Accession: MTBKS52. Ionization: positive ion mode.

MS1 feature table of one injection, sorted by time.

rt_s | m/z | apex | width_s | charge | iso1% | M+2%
289 | 102.023 | 1.4e1 | 4 | - | - | -
291 | 147.047 | 5.6e1 | 3 | - | - | -
291 | 802.817 | 1.1e1 | 4 | - | - | -
292 | 764.183 | 5.3e1 | 4 | - | - | -
292 | 828.129 | 2.1e1 | 4 | - | - | -
292 | 815.203 | 2.2e1 | 3 | - | - | -
292 | 782.752 | 1.1e1 | 3 | - | - | -
292 | 143.962 | 9.1e0 | 3 | - | - | -
293 | 824.643 | 2.1e1 | 4 | - | - | -
295 | 141.960 | 4.9e1 | 4 | - | - | -
295 | 577.156 | 2.7e1 | 5 | - | - | -
295 | 111.979 | 7.1e0 | 4 | - | - | -
297 | 114.964 | 9.9e0 | 5 | - | - | -
298 | 182.192 | 4.4e1 | 4 | - | - | -
298 | 100.505 | 9.0e0 | 5 | - | - | -
299 | 128.955 | 3.4e1 | 7 | - | - | -
299 | 535.206 | 6.1e0 | 3 | - | - | -
300 | 113.966 | 4.4e1 | 5 | - | - | -
300 | 595.175 | 2.0e1 | 4 | - | - | -
300 | 143.040 | 7.1e0 | 4 | - | - | -
301 | 578.163 | 1.6e1 | 3 | - | - | -
301 | 207.087 | 1.3e1 | 4 | - | - | -
301 | 199.977 | 9.1e0 | 4 | - | - | -
303 | 609.177 | 5.4e1 | 4 | - | - | -
304 | 129.041 | 1.0e1 | 8 | - | - | -
305 | 141.962 | 4.8e1 | 9 | - | - | -
305 | 100.506 | 1.4e1 | 5 | - | - | -
306 | 347.084 | 1.8e1 | 2 | - | - | -
306 | 114.979 | 1.1e1 | 4 | - | - | -
306 | 101.045 | 1.1e1 | 5 | - | - | -
307 | 113.981 | 2.0e1 | 3 | - | - | -
307 | 111.515 | 1.1e1 | 3 | - | - | -
307 | 172.970 | 9.7e0 | 5 | - | - | -
308 | 102.046 | 6.9e0 | 3 | - | - | -
308 | 131.972 | 5.1e0 | 8 | - | - | -
308 | 742.236 | 8.0e1 | 4 | - | - | -
309 | 801.204 | 6.0e1 | 4 | - | - | -
309 | 787.237 | 1.7e1 | 5 | - | - | -
309 | 113.017 | 1.0e1 | 4 | - | - | -
309 | 158.006 | 3.5e1 | 9 | - | - | -
